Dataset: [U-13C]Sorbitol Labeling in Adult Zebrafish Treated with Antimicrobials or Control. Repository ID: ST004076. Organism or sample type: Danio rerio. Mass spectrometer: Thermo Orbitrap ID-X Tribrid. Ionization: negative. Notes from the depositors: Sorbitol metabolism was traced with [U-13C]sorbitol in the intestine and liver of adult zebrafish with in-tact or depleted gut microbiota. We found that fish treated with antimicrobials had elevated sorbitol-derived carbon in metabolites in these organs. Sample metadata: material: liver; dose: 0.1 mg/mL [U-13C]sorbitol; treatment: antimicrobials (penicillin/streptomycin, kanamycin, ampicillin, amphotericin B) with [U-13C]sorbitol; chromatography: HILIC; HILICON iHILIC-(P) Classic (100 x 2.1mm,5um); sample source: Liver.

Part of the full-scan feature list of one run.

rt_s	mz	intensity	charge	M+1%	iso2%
21	114.936	1.0e4	-	-	-
21	117.929	2.5e3	-	-	-
21	120.039	2.1e4	-	-	-
22	136.991	2.8e3	-	-	-
22	166.054	2.5e3	-	-	-
23	151.043	5.6e3	-	-	-
25	96.970	5.0e4	-	-	-
25	115.040	5.2e3	-	-	-
27	161.913	8.3e3	-	-	-
27	132.900	3.4e3	-	-	-
27	119.032	2.9e3	-	-	-
27	158.939	5.8e3	-	-	-
27	116.934	4.0e3	-	-	-
27	117.020	2.8e3	-	-	-
28	127.015	3.8e3	-	-	-
28	227.203	2.8e3	-	-	-
29	120.038	2.7e4	-	-	-
30	87.009	8.5e3	-	-	-
30	96.960	2.5e3	-	-	-
30	201.906	2.5e3	-	-	-
30	233.155	3.2e3	-	-	-
31	194.905	5.1e3	-	-	-
31	111.020	3.5e3	-	-	-
33	231.943	3.4e3	-	-	-
33	121.032	2.5e3	-	-	-
33	123.980	2.4e3	-	-	-
33	156.005	3.0e3	-	-	-
33	116.036	2.4e3	-	-	-
34	136.892	2.5e4	-	-	-
34	114.936	1.0e4	-	-	-
34	143.991	9.2e3	-	-	-
34	88.004	6.2e3	-	-	-
35	88.041	3.2e3	-	-	-
36	135.895	5.9e3	-	-	-
36	138.020	2.5e3	-	-	-
36	99.006	4.4e3	-	-	-
37	141.020	9.0e3	-	-	-
37	116.934	3.8e3	-	-	-
37	114.019	2.4e3	-	-	-
37	114.936	7.4e3	-	-	-
38	100.004	3.1e3	-	-	-
39	99.020	9.6e3	-	-	-
39	115.041	2.9e3	-	-	-
39	162.940	2.5e3	-	-	-
39	179.047	2.5e3	-	-	-
39	117.020	2.4e3	-	-	-
41	113.989	3.4e3	-	-	-
41	98.025	2.6e3	-	-	-
42	101.025	3.3e3	-	-	-
42	116.973	3.1e3	-	-	-
42	76.970	2.7e3	-	-	-
42	102.056	2.5e3	-	-	-
42	111.009	2.3e3	-	-	-
44	88.040	6.4e3	-	-	-
44	110.025	2.7e3	-	-	-
45	147.963	2.5e3	-	-	-
45	146.969	5.8e3	-	-	-
45	155.005	2.8e3	-	-	-
46	114.936	8.2e3	-	-	-
46	76.970	6.4e3	-	-	-
47	68.996	3.9e4	-	-	-
47	141.020	1.1e4	-	-	-
48	99.009	2.4e3	-	-	-
49	87.045	2.5e3	-	-	-
50	75.009	5.3e3	-	-	-
50	120.038	2.5e4	-	-	-
50	126.031	2.7e3	-	-	-
51	87.003	4.0e3	-	-	-
53	114.936	7.5e3	-	-	-
53	141.020	1.0e4	1	9	-
53	150.889	2.8e3	-	-	-
53	177.040	2.4e3	-	-	-
54	146.969	5.4e3	-	-	-
54	166.054	3.2e3	-	-	-
54	209.949	2.8e3	-	-	-
55	148.970	2.7e3	-	-	-
56	101.061	9.7e3	-	-	-
56	156.998	4.6e3	-	-	-
56	121.944	3.2e3	-	-	-
56	122.025	3.0e3	-	-	-
56	141.020	6.6e3	-	-	-
57	87.009	8.0e3	-	-	-
57	121.031	3.7e3	-	-	-
57	233.156	2.5e3	-	-	-
58	116.972	4.4e3	-	-	-
59	101.025	4.2e3	-	-	-
59	124.041	3.4e3	-	-	-
59	110.025	2.9e3	-	-	-
62	119.947	1.0e4	-	-	-
62	101.024	8.7e3	-	-	-
62	151.043	5.6e3	-	-	-
62	113.024	3.1e3	1	15	-
62	95.025	2.5e3	-	-	-
63	112.999	1.2e4	-	-	-
63	74.025	2.6e3	-	-	-
63	98.025	4.6e3	-	-	-
63	146.969	4.0e3	-	-	-
63	146.970	3.0e3	-	-	-
63	124.984	2.8e3	-	-	-
64	103.040	2.1e4	-	-	-
64	159.066	3.4e3	-	-	-
65	73.030	4.8e4	-	-	-
65	130.087	2.0e4	-	-	-
65	114.936	7.4e3	-	-	-
65	134.866	2.7e3	-	-	-
66	151.043	5.2e3	-	-	-
66	146.969	4.9e3	-	-	-
66	113.989	2.7e3	-	-	-
66	117.020	2.6e3	-	-	-
67	116.072	9.8e3	-	-	-
67	143.035	6.1e3	-	-	-
67	147.030	3.1e3	-	-	-
68	131.035	3.9e3	-	-	-
68	124.040	3.6e3	-	-	-
68	155.005	2.8e3	-	-	-
68	155.004	2.6e3	-	-	-
69	120.038	3.0e4	-	-	-
69	156.001	6.6e3	-	-	-
69	135.971	3.4e3	-	-	-
70	112.052	2.7e4	-	-	-
70	156.005	2.5e3	-	-	-
70	202.079	9.9e3	-	-	-
70	114.936	2.9e3	-	-	-
70	498.930	2.7e3	-	-	-
70	127.002	2.6e3	-	-	-
70	227.203	2.4e3	-	-	-
71	489.277	7.4e3	1	42	-
71	243.009	6.7e3	-	-	-
71	356.171	6.3e3	1	12	-
71	507.315	4.4e3	1	34	-
71	441.203	3.7e3	-	-	-
71	865.502	4.8e4	1	51	17
71	298.943	4.0e4	1	3	3
71	465.304	1.2e4	1	28	-
71	321.210	7.0e3	1	15	-
71	157.050	2.4e3	-	-	-
72	337.205	1.1e4	1	17	-
72	319.158	6.7e3	1	18	-
72	179.046	5.7e3	-	-	-
72	317.139	5.5e3	1	20	-
72	307.195	5.4e3	-	-	-
72	199.171	2.6e3	-	-	-
73	309.174	2.0e4	1	15	13
73	279.163	1.8e4	1	10	-
73	353.200	8.5e3	1	24	-
73	323.189	4.9e3	-	-	-
73	381.231	4.3e3	-	-	-
73	119.032	4.3e3	-	-	-
73	353.216	4.2e3	-	-	-
73	271.173	4.1e3	-	-	-
73	773.534	3.3e3	1	53	-
73	747.518	2.8e3	-	-	-
73	775.549	2.6e3	-	-	-
73	407.188	2.5e3	-	-	-
73	82.041	2.4e3	-	-	-
73	425.258	2.4e3	-	-	-
73	719.466	1.1e4	1	43	15
73	747.496	5.7e3	1	40	-
73	388.176	5.0e3	1	24	-
73	397.226	4.5e3	-	-	-
73	383.353	3.9e3	-	-	-
73	745.481	3.5e3	-	-	-
74	249.149	1.7e4	1	15	-
74	703.551	8.6e3	1	39	-
74	699.521	8.5e3	1	54	23
74	529.462	5.9e3	1	46	-
74	239.067	5.1e3	-	-	-
74	119.030	4.2e3	-	-	-
74	653.536	4.1e3	-	-	-
74	191.107	3.5e3	-	-	-
74	651.521	3.4e3	1	52	-
74	240.059	2.7e3	-	-	-
74	625.504	2.5e3	-	-	-
74	367.358	2.0e4	1	25	-
74	239.059	1.5e4	-	-	-
74	353.342	7.0e3	-	-	-
74	381.374	5.5e3	1	38	-
74	141.021	5.3e3	-	-	-
74	349.205	5.1e3	-	-	-
74	395.389	4.8e3	-	-	-
74	352.213	4.5e3	-	-	-
74	223.028	3.6e3	-	-	-
74	434.237	2.9e3	-	-	-
74	675.520	2.8e3	-	-	-
75	589.414	1.2e4	1	41	-
75	365.342	6.0e3	1	33	-
75	151.043	4.2e3	-	-	-
75	596.526	3.6e3	-	-	-
75	112.988	2.9e3	-	-	-
75	283.137	2.5e3	-	-	-
75	311.295	3.8e4	1	20	-
75	339.327	1.5e4	1	26	-
75	165.041	1.5e4	-	-	-
75	313.078	1.2e4	-	-	-
75	445.369	1.0e4	1	31	-
75	112.988	6.2e3	-	-	-
75	489.395	5.8e3	1	39	-
75	362.237	4.3e3	-	-	-
75	524.306	4.3e3	-	-	-
75	407.247	3.6e3	-	-	-
75	339.232	3.5e3	-	-	-
75	341.269	2.8e3	-	-	-
75	211.098	2.4e3	-	-	-
75	393.374	2.4e3	-	-	-
75	459.328	2.3e3	-	-	-
76	309.280	3.1e4	1	20	-
76	337.311	8.3e3	1	28	-
76	379.252	5.6e3	-	-	-
76	365.267	5.5e3	-	-	-
76	173.082	3.9e3	-	-	-
76	125.900	3.9e3	-	-	-
76	99.020	3.5e3	-	-	-
76	377.236	3.0e3	-	-	-
76	408.221	2.6e3	-	-	-
76	425.306	2.5e3	-	-	-
76	303.233	3.7e4	1	19	-
76	242.176	2.3e4	1	13	-
76	329.248	1.9e4	1	18	-
76	297.280	1.9e4	1	19	-
76	417.322	1.8e4	1	32	-
76	349.275	1.4e4	1	28	-
76	396.348	1.3e4	1	26	-
76	351.221	1.1e4	-	-	-
76	337.236	8.6e3	-	-	-
76	116.929	6.3e3	-	-	-
76	295.264	6.0e3	-	-	-
76	325.311	4.9e3	-	-	-
76	70.817	4.5e3	-	-	-
76	70.816	3.3e3	-	-	-
76	129.092	3.2e3	-	-	-
76	212.979	2.7e3	-	-	-
77	301.217	4.8e4	1	18	-
77	331.260	3.5e4	1	20	-
77	389.291	3.0e4	1	26	-
77	367.212	2.2e4	1	22	-
77	605.408	1.7e4	1	39	-
77	307.264	1.5e4	-	-	-
77	171.102	1.4e4	-	-	-
77	410.327	1.0e4	1	24	-
77	187.097	8.6e3	-	-	-
77	415.306	6.4e3	-	-	-
77	461.291	6.3e3	-	-	-
77	429.374	5.9e3	-	-	-
77	359.291	5.6e3	-	-	-
77	343.285	4.9e3	-	-	-
77	337.187	4.5e3	-	-	-
77	537.489	3.8e3	-	-	-
77	413.291	3.7e3	-	-	-
77	117.997	3.4e3	-	-	-
77	299.222	2.7e3	-	-	-
77	437.290	2.5e3	-	-	-
77	205.159	1.8e4	1	14	-
77	315.254	1.4e4	1	14	-
77	387.275	8.4e3	-	-	-
77	145.050	8.1e3	-	-	-
77	291.160	7.9e3	-	-	-
77	101.061	6.2e3	-	-	-
77	511.473	4.8e3	-	-	-
77	384.312	4.1e3	-	-	-
77	313.202	3.2e3	-	-	-
77	539.505	3.0e3	-	-	-
77	349.187	2.8e3	-	-	-
77	403.307	2.5e3	-	-	-
78	277.217	1.4e4	1	15	-
78	257.139	1.1e4	-	-	-
78	233.154	1.0e4	-	-	-
78	295.227	9.3e3	-	-	-
78	361.260	4.0e3	-	-	-
78	265.217	3.9e3	-	-	-
78	382.296	3.3e3	-	-	-
78	136.991	2.9e3	-	-	-
78	448.320	2.7e3	-	-	-
78	412.343	2.1e4	1	25	-
78	297.243	2.0e4	-	-	-
78	225.149	1.2e4	-	-	-
78	247.170	1.1e4	-	-	-
78	251.201	9.5e3	-	-	-
78	277.166	4.3e3	-	-	-
78	157.087	4.0e3	-	-	-
78	426.322	3.7e3	-	-	-
78	375.275	3.5e3	-	-	-
78	271.191	3.4e3	-	-	-
78	154.063	3.3e3	-	-	-
78	509.457	3.0e3	-	-	-
78	283.228	2.8e3	-	-	-
78	339.181	2.4e3	-	-	-
78	243.196	2.3e3	-	-	-
79	892.606	1.8e4	1	65	24
79	269.212	1.3e4	1	17	-
79	247.137	7.3e3	-	-	-
79	936.576	6.6e3	1	63	-
79	329.233	5.3e3	-	-	-
79	338.161	4.3e3	-	-	-
79	287.222	3.8e3	-	-	-
79	919.626	3.6e3	1	73	-
79	354.265	3.2e3	-	-	-
79	345.228	2.4e3	-	-	-
79	225.186	3.8e4	1	15	-
79	211.134	2.7e4	-	-	-
79	430.354	7.5e3	1	36	-
79	197.118	7.4e3	-	-	-
79	311.186	5.9e3	-	-	-
79	330.265	5.7e3	-	-	-
79	428.338	3.6e3	-	-	-
80	890.591	2.8e4	1	55	-
80	285.207	1.9e4	1	13	-
80	255.124	6.9e3	-	-	-
80	209.154	6.3e3	-	-	-
80	223.133	5.5e3	-	-	-
80	845.611	4.3e3	-	-	-
80	774.543	3.8e3	-	-	-
80	454.227	3.5e3	-	-	-
80	802.597	3.2e3	-	-	-
80	297.207	3.0e3	-	-	-
80	881.610	2.6e3	-	-	-
80	818.592	4.6e4	1	45	17
80	746.513	1.9e4	1	47	21
80	850.596	1.5e4	1	53	-
80	888.576	1.4e4	1	58	-
80	848.581	1.2e4	1	51	-
80	862.560	1.2e4	1	47	-
80	878.591	1.0e4	1	53	-
80	846.622	7.4e3	-	-	-
80	173.423	6.6e3	-	-	-
80	918.623	5.8e3	-	-	-
80	277.144	5.8e3	-	-	-
80	910.558	5.4e3	-	-	-
80	255.197	5.4e3	-	-	-
80	299.258	5.0e3	-	-	-
80	816.554	4.5e3	1	67	-
80	281.176	4.1e3	-	-	-
80	722.513	3.9e3	1	46	-
80	804.555	3.4e3	-	-	-
80	848.544	3.3e3	1	74	-
80	425.275	3.3e3	-	-	-
80	295.156	2.6e3	-	-	-
80	330.138	2.5e3	-	-	-
80	315.217	2.4e3	-	-	-
81	193.159	2.6e4	1	16	-
81	816.576	2.3e4	-	-	-
81	838.560	2.2e4	1	51	-
81	788.523	1.3e4	1	54	-
81	786.508	9.7e3	-	-	-
81	842.591	9.6e3	1	49	-
81	307.155	9.1e3	1	25	-
81	767.544	8.6e3	-	-	-
81	911.564	7.6e3	1	57	-
81	820.550	6.2e3	1	56	-
81	850.560	4.4e3	-	-	-
81	776.523	4.4e3	-	-	-
81	257.175	4.3e3	-	-	-
81	876.612	3.3e3	-	-	-
81	356.280	3.2e3	-	-	-
81	314.234	3.1e3	-	-	-
81	860.545	3.0e3	-	-	-
81	869.610	2.8e3	-	-	-
81	391.021	2.6e3	-	-	-
81	764.523	1.8e4	1	59	-
81	884.537	1.1e4	-	-	-
81	844.607	9.0e3	-	-	-
81	792.577	8.1e3	1	43	-
81	103.040	4.9e3	-	-	-
81	880.605	4.2e3	-	-	-
81	296.183	4.1e3	-	-	-
81	283.191	4.1e3	-	-	-
81	287.186	3.8e3	-	-	-
81	810.529	3.8e3	-	-	-
81	555.274	3.7e3	-	-	-
81	273.170	3.7e3	-	-	-
81	219.175	3.3e3	-	-	-
81	907.535	3.1e3	-	-	-
81	325.202	2.7e3	-	-	-
81	772.528	2.6e3	-	-	-
81	833.518	2.4e3	-	-	-
82	762.508	4.7e4	1	47	-
82	367.233	7.3e3	-	-	-
82	375.179	6.9e3	-	-	-
82	533.312	6.3e3	-	-	-
82	211.170	5.7e3	-	-	-
82	909.549	4.7e3	-	-	-
82	269.175	4.5e3	-	-	-
82	847.626	4.1e3	-	-	-
82	317.197	3.9e3	-	-	-
82	345.147	3.8e3	-	-	-
82	267.196	3.8e3	-	-	-
82	212.137	3.4e3	-	-	-
82	167.144	3.1e3	-	-	-
82	361.187	2.6e3	-	-	-
82	820.514	2.5e3	-	-	-
82	220.147	3.8e4	1	10	-
82	297.170	3.7e4	1	20	-
82	587.359	3.5e4	1	37	8
82	73.295	1.2e4	-	-	-
82	73.294	1.2e4	-	-	-
82	294.170	1.1e4	-	-	-
82	241.180	1.1e4	-	-	-
82	112.052	7.7e3	-	-	-
82	378.192	7.2e3	1	25	-
82	738.508	6.9e3	1	38	-
82	736.492	6.7e3	-	-	-
